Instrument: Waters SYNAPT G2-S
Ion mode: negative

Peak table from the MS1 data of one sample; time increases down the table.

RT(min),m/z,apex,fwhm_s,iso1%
6.29,147.045,3.3e2,7,-
6.31,400.194,2.7e3,3,-
6.31,149.061,2.4e3,6,-
6.31,475.084,2.2e3,4,-
6.31,292.122,2.2e3,5,-
6.31,285.133,2.1e3,4,-
6.31,427.159,1.1e3,5,-
6.31,399.164,9.7e2,5,-
6.31,413.179,9.1e2,11,-
6.31,329.116,8.7e2,4,-
6.31,164.072,6.9e2,27,-
6.31,543.038,5.7e2,21,-
6.31,528.049,3.1e2,7,-
6.32,337.130,4.5e3,4,-
6.32,113.024,2.9e3,7,-
6.32,411.162,2.0e3,6,-
6.32,429.173,1.8e3,11,-
6.32,385.183,1.5e3,6,-
6.32,371.206,9.6e2,4,-
6.32,497.200,9.5e2,6,-
6.32,417.208,8.7e2,9,-
6.32,256.155,6.7e2,7,-
6.32,477.099,6.0e2,5,-
6.34,200.129,4.6e3,5,-
6.34,348.147,2.8e3,5,-
6.34,329.159,2.6e3,4,-
6.34,375.200,2.0e3,6,-
6.34,957.497,1.4e3,3,-
6.34,196.098,1.3e3,6,-
6.34,357.155,1.1e3,7,-
6.34,433.205,9.8e2,13,-
6.34,351.179,5.4e2,10,-
6.36,297.169,2.2e3,4,-
6.36,489.100,1.7e3,5,-
6.36,407.168,1.2e3,5,-
6.36,455.188,1.2e3,7,-
6.36,527.045,1.2e3,27,-
6.36,240.124,7.0e2,8,-
6.36,335.168,5.5e2,7,-
6.36,217.017,4.6e2,12,-
6.38,304.120,3.3e3,6,-
6.38,215.128,1.7e3,3,-
6.38,193.035,1.1e3,5,-
6.38,399.200,9.9e2,9,-
6.38,418.221,7.5e2,5,-
6.38,307.030,6.9e2,9,-
6.38,225.055,6.2e2,8,-
6.38,268.154,5.8e2,9,-
6.38,349.130,5.6e2,6,-
6.38,207.994,4.7e2,15,-
6.38,430.182,3.1e2,11,-
6.38,481.207,3.1e2,4,-
6.38,169.123,3.0e2,6,-
6.39,719.306,3.9e3,6,-
6.39,249.115,1.4e3,7,-
6.39,459.218,1.4e3,5,-
6.39,389.179,1.3e3,9,-
6.39,235.133,9.6e2,6,-
6.39,320.152,4.6e2,10,-
6.39,200.992,4.2e2,6,-
6.39,453.172,3.6e2,19,-
6.39,327.142,3.5e2,16,-
6.39,445.205,3.3e2,19,-
6.41,364.178,3.4e3,6,24
6.41,358.131,2.8e3,5,-
6.41,512.264,2.7e3,6,-
6.41,470.182,2.4e3,5,24
6.41,457.205,1.8e3,7,49
6.41,270.170,1.6e3,4,-
6.41,344.152,1.4e3,9,-
6.41,437.177,1.1e3,5,29
6.41,720.985,7.5e2,7,-
6.41,163.040,7.4e2,6,-
6.41,263.128,6.7e2,9,-
6.41,389.215,5.8e2,12,-
6.41,353.000,3.4e2,11,-
6.44,161.100,5.3e3,4,-
6.44,362.163,1.4e3,10,-
6.44,367.174,1.3e3,7,-
6.44,423.163,1.1e3,5,-
6.44,431.225,9.7e2,7,-
6.44,497.071,8.7e2,23,-
6.44,468.948,8.3e2,16,-
6.44,128.035,3.5e2,6,-
6.46,329.159,4.0e3,4,-
6.46,515.152,3.4e3,6,-
6.46,473.070,3.1e3,5,-
6.46,268.036,3.0e3,7,-
6.46,267.029,2.4e3,3,-
6.46,297.039,2.3e3,7,-
6.46,388.177,1.3e3,10,-
6.46,258.170,1.3e3,7,-
6.46,421.157,1.1e3,19,-
6.46,433.242,1.0e3,6,-
6.46,211.041,7.0e2,5,-
6.46,244.099,6.9e2,4,-
6.46,284.150,6.6e2,7,-
6.46,391.196,5.9e2,20,-
6.46,473.272,5.1e2,4,-
6.46,312.181,4.4e2,5,-
6.46,241.050,3.1e2,11,-
6.47,427.194,4.9e3,5,21
6.47,212.129,2.7e3,6,-
6.47,267.123,1.3e3,9,-
6.47,309.134,1.1e3,7,-
6.47,447.127,6.6e2,5,-
6.47,310.164,5.7e2,16,-
6.47,261.114,5.0e2,11,-
6.47,412.203,4.9e2,48,-
6.47,318.136,4.4e2,11,-
6.47,214.144,3.9e2,10,-
6.47,279.160,3.5e2,11,-
6.49,345.148,1.5e3,6,-
6.49,299.185,8.3e2,11,-
6.49,292.154,6.3e2,8,-
6.49,348.183,4.9e2,8,-
6.49,243.032,4.9e2,9,-
6.49,446.179,4.2e2,6,-
6.49,247.010,4.1e2,6,-
6.49,636.166,3.4e2,7,-
6.51,719.306,4.8e3,4,69
6.51,393.026,1.7e3,9,23
6.51,370.983,1.4e3,11,18
6.51,386.162,9.2e2,5,-
6.51,378.008,6.4e2,8,-
6.51,536.248,6.2e2,11,-
6.51,386.956,5.2e2,8,-
6.51,453.210,5.1e2,4,-
6.51,315.180,4.0e2,11,-
6.51,391.147,3.0e2,13,-
6.52,667.294,4.1e3,3,-
6.52,356.151,2.5e3,6,-
6.52,919.335,2.2e3,3,-
6.52,369.120,1.9e3,4,-
6.52,255.160,1.3e3,14,-
6.52,295.154,1.2e3,6,-
6.52,359.164,1.1e3,6,-
6.52,265.108,9.9e2,4,-
6.52,313.164,8.8e2,11,-
6.52,711.308,8.4e2,3,-
6.52,328.121,4.9e2,6,-
6.52,286.167,3.9e2,10,-
6.54,270.170,4.3e3,4,-
6.54,256.155,3.5e3,5,-
6.54,500.223,2.4e3,3,-
6.54,475.084,1.6e3,5,-
6.54,385.185,1.5e3,6,-
6.54,957.452,1.5e3,3,-
6.54,213.022,1.4e3,7,-
6.54,349.199,1.4e3,5,-
6.54,313.071,1.3e3,8,-
6.54,350.201,1.2e3,5,-
6.54,437.176,1.1e3,6,-
6.54,299.055,1.0e3,5,-
6.54,116.035,9.7e2,3,-
6.54,373.184,8.4e2,8,-
6.54,499.172,8.3e2,9,-
6.54,254.084,7.3e2,9,-
6.54,393.153,6.9e2,7,-
6.54,281.175,6.1e2,18,-
6.54,442.185,5.4e2,6,-
6.54,390.192,4.8e2,6,-
6.54,237.148,4.1e2,11,-
6.54,257.081,3.4e2,15,-
6.54,277.144,3.0e2,8,-
6.56,285.039,2.0e3,13,21
6.56,419.226,1.5e3,12,-
6.56,242.140,8.7e2,3,-
6.56,383.042,8.4e2,6,-
6.56,469.163,5.7e2,21,-
6.56,181.123,5.1e2,15,-
6.56,527.029,4.9e2,12,-
6.56,397.185,4.0e2,16,-
6.56,367.010,4.0e2,11,-
6.56,317.031,3.5e2,7,-
6.58,215.128,5.2e3,6,-
6.58,364.995,4.4e3,12,19
6.58,403.231,3.4e3,5,-
6.58,421.188,1.4e3,4,-
6.58,288.090,1.3e3,8,-
6.58,236.092,1.3e3,5,-
6.58,327.107,1.2e3,15,-
6.58,367.047,1.0e3,19,-
6.58,403.194,1.0e3,8,-
6.58,465.213,6.3e2,7,-
6.58,483.219,6.2e2,16,-
6.58,361.183,4.5e2,7,-
6.58,343.211,4.3e2,18,-
6.58,314.051,4.2e2,8,-
6.59,225.149,3.8e3,5,-
6.59,162.023,2.4e3,5,-
6.59,193.035,1.8e3,8,-
6.59,346.167,1.8e3,7,-
6.59,283.118,1.6e3,15,-
6.59,362.068,1.1e3,7,-
6.59,279.159,9.0e2,9,-
6.59,477.098,7.1e2,5,-
6.59,573.124,5.2e2,22,-
6.59,428.170,4.3e2,8,-
6.59,441.208,3.7e2,9,-
6.59,259.027,3.6e2,10,-
6.59,191.074,3.3e2,21,-
6.59,447.256,3.1e2,12,-
6.62,227.128,4.3e3,5,12
6.62,425.178,2.8e3,8,-
6.62,199.134,2.7e3,5,-
6.62,268.155,2.1e3,6,-
6.62,266.139,1.8e3,7,-
6.62,491.152,1.6e3,4,-
6.62,443.189,1.6e3,6,-
6.62,349.184,1.5e3,9,-
6.62,503.116,1.0e3,6,-
6.62,283.060,9.5e2,5,-
6.62,358.131,9.3e2,8,-
6.62,376.178,5.7e2,9,-
6.62,351.179,4.8e2,12,-
6.62,277.110,4.7e2,8,-
6.62,426.154,3.8e2,7,-
6.62,165.128,3.4e2,14,-
6.62,397.180,3.2e2,11,-
6.62,298.171,3.0e2,10,-
6.64,225.113,3.3e3,5,-
6.64,269.139,3.2e3,5,-
6.64,273.076,2.6e3,10,30
6.64,288.126,2.4e3,14,18
6.64,251.129,1.3e3,6,-
6.64,451.194,1.2e3,3,-
6.64,423.202,1.1e3,6,-
6.64,459.220,1.0e3,6,-
6.64,392.990,6.8e2,9,-
6.64,283.190,6.6e2,11,-
6.64,449.142,6.2e2,6,-
6.64,269.175,6.0e2,8,-
6.64,445.241,4.7e2,8,-
6.64,329.195,3.5e2,10,-
6.64,469.201,3.1e2,7,-
6.64,216.909,3.0e2,16,-
6.64,458.213,3.0e2,6,-
6.66,270.171,4.4e3,4,-
6.66,351.147,3.3e3,6,-
6.66,513.137,3.2e3,7,-
6.66,345.227,2.8e3,3,-
6.66,459.090,2.4e3,7,-
6.66,127.113,8.8e2,4,-
6.66,378.193,6.2e2,11,-
6.66,367.210,5.8e2,12,-
6.66,389.214,4.5e2,9,-
6.67,157.123,2.4e3,5,-
6.67,271.154,2.3e3,4,-
6.67,397.057,1.9e3,9,25
6.67,365.159,1.7e3,4,-
6.67,451.158,1.3e3,7,-
6.67,275.095,1.1e3,7,-
6.67,209.118,9.5e2,5,-
6.67,358.167,7.5e2,5,-
6.67,425.216,6.3e2,8,-
6.67,269.101,5.8e2,5,-
6.67,497.272,3.9e2,5,-
6.67,341.196,3.5e2,44,-
6.69,503.186,2.2e3,3,-
6.69,385.084,2.1e3,6,24
6.69,404.172,2.1e3,9,-
6.69,279.123,1.8e3,15,-
6.69,267.159,1.6e3,5,-
6.69,263.128,1.6e3,4,-
6.69,264.127,1.0e3,9,-
6.69,426.193,5.6e2,6,-
6.69,351.107,5.2e2,21,-
6.71,299.095,1.9e3,11,-
6.71,509.236,1.4e3,5,-
6.71,241.016,1.3e3,9,-
6.71,407.170,1.1e3,6,-
6.71,306.135,7.0e2,5,-
6.71,431.170,6.9e2,4,-
6.71,602.223,6.7e2,12,-
6.71,307.118,6.5e2,14,-
6.71,666.311,5.4e2,10,-
6.71,453.169,4.5e2,14,-
6.71,191.020,3.8e2,21,-
6.72,305.159,4.3e3,5,-
6.72,265.143,3.5e3,4,-
6.72,417.210,1.8e3,5,-
6.72,429.210,1.6e3,4,-
6.72,281.138,1.5e3,24,-
6.72,313.119,8.9e2,7,-
6.72,278.139,8.6e2,4,-
6.72,430.200,6.5e2,5,-
6.72,241.143,6.5e2,6,-
6.72,348.149,3.2e2,12,-
6.74,199.134,2.7e3,3,-
6.74,367.137,1.7e3,11,-
6.74,294.170,1.6e3,7,-
6.74,539.245,1.1e3,5,30
6.74,443.226,7.7e2,7,-
6.74,257.175,7.3e2,9,-
6.74,298.054,6.3e2,6,-
6.74,284.187,3.8e2,17,-
6.74,555.041,3.8e2,14,-
6.74,390.193,3.7e2,12,-
6.74,262.014,3.2e2,25,-
6.76,381.190,1.7e3,7,-
6.76,183.139,1.6e3,7,-
6.76,363.180,1.5e3,19,-
6.76,526.033,1.3e3,79,-
6.76,456.166,1.0e3,7,-
6.76,419.173,7.9e2,3,-
6.76,248.129,7.2e2,13,-
6.76,514.071,6.4e2,50,-
6.76,395.005,4.3e2,22,-
6.76,511.250,3.9e2,8,-
6.76,280.127,3.7e2,12,-
6.76,320.123,3.4e2,10,-
6.78,268.155,3.9e3,5,-
6.78,403.230,2.9e3,5,-
6.78,345.155,2.1e3,7,-
6.78,363.216,1.8e3,7,-
6.78,385.147,1.3e3,5,-
6.78,377.173,1.3e3,7,-
6.78,366.193,1.1e3,5,-
6.78,239.128,8.7e2,5,-
6.78,339.181,5.3e2,13,-
6.78,276.125,5.0e2,8,-
6.80,212.129,4.7e3,5,-
6.80,544.291,2.8e3,7,41
6.80,363.145,2.6e3,7,-
6.80,553.098,2.0e3,24,28
6.80,409.185,1.6e3,6,-
6.80,270.170,1.5e3,7,-
6.80,391.173,1.1e3,5,-
6.80,279.019,9.0e2,6,-
6.80,371.206,8.5e2,8,-
6.80,510.274,6.4e2,7,-
6.80,441.211,5.9e2,12,-
6.80,497.236,5.4e2,10,-
6.80,361.200,4.1e2,7,-
6.80,385.221,4.1e2,10,-
6.80,317.069,3.7e2,15,-
6.80,301.201,3.6e2,18,-
6.80,315.048,3.6e2,10,-
6.80,509.232,3.1e2,7,-
6.82,319.121,1.8e3,18,-
6.82,356.152,1.2e3,7,-
6.82,308.150,7.0e2,6,-
6.82,247.100,6.1e2,7,-
6.82,318.136,5.6e2,6,-
6.82,297.039,5.5e2,12,-
6.82,527.048,4.8e2,17,-
6.82,388.177,4.7e2,19,-
6.82,345.169,4.1e2,5,-
6.82,236.129,3.4e2,13,-
6.82,497.199,3.2e2,9,-
6.82,228.009,3.1e2,15,-
6.84,294.110,3.0e3,6,20
6.84,255.159,2.7e3,4,-
6.84,330.137,2.1e3,6,-
6.84,454.151,1.6e3,4,-
6.84,162.023,1.3e3,5,-
6.84,397.219,7.9e2,3,-
6.84,300.126,7.7e2,9,-
6.84,487.192,6.4e2,4,-
6.84,283.154,6.0e2,47,-
6.84,354.135,5.5e2,9,-
6.84,430.213,4.4e2,14,-
6.84,413.175,4.0e2,9,-
6.86,157.087,2.9e3,11,11
6.86,439.194,2.3e3,4,-
6.86,417.211,2.1e3,5,-
6.86,376.995,1.6e3,10,20
6.86,296.185,7.0e2,15,-
6.86,312.180,5.3e2,11,-
6.86,365.031,5.0e2,20,-
6.86,291.036,4.7e2,7,-
6.86,391.149,4.3e2,11,-
6.86,381.027,3.9e2,24,-
6.86,310.164,3.8e2,14,-
6.86,400.144,3.4e2,5,-
6.86,191.021,3.4e2,9,-
6.86,474.083,3.2e2,15,-
6.86,267.089,3.1e2,13,-
6.87,233.094,3.6e3,10,13
6.87,955.444,3.4e3,8,50
6.87,399.200,2.5e3,6,-
6.87,551.244,1.6e3,4,-
6.87,229.144,1.5e3,4,-
6.87,500.223,1.3e3,10,40
6.87,295.154,1.1e3,7,-
6.87,529.061,7.6e2,21,-
6.87,348.184,7.2e2,20,-
6.87,169.123,6.6e2,10,-
6.87,327.089,6.5e2,7,-
6.87,411.164,5.6e2,4,-
6.87,383.205,4.1e2,39,-
6.87,335.148,4.0e2,15,-
6.87,360.184,3.9e2,11,-
6.87,535.049,3.8e2,34,-
6.89,275.004,4.7e3,11,17
6.89,201.113,1.1e3,6,-
6.89,449.218,7.5e2,10,-
6.89,429.246,6.8e2,7,-
6.89,427.230,5.4e2,3,-
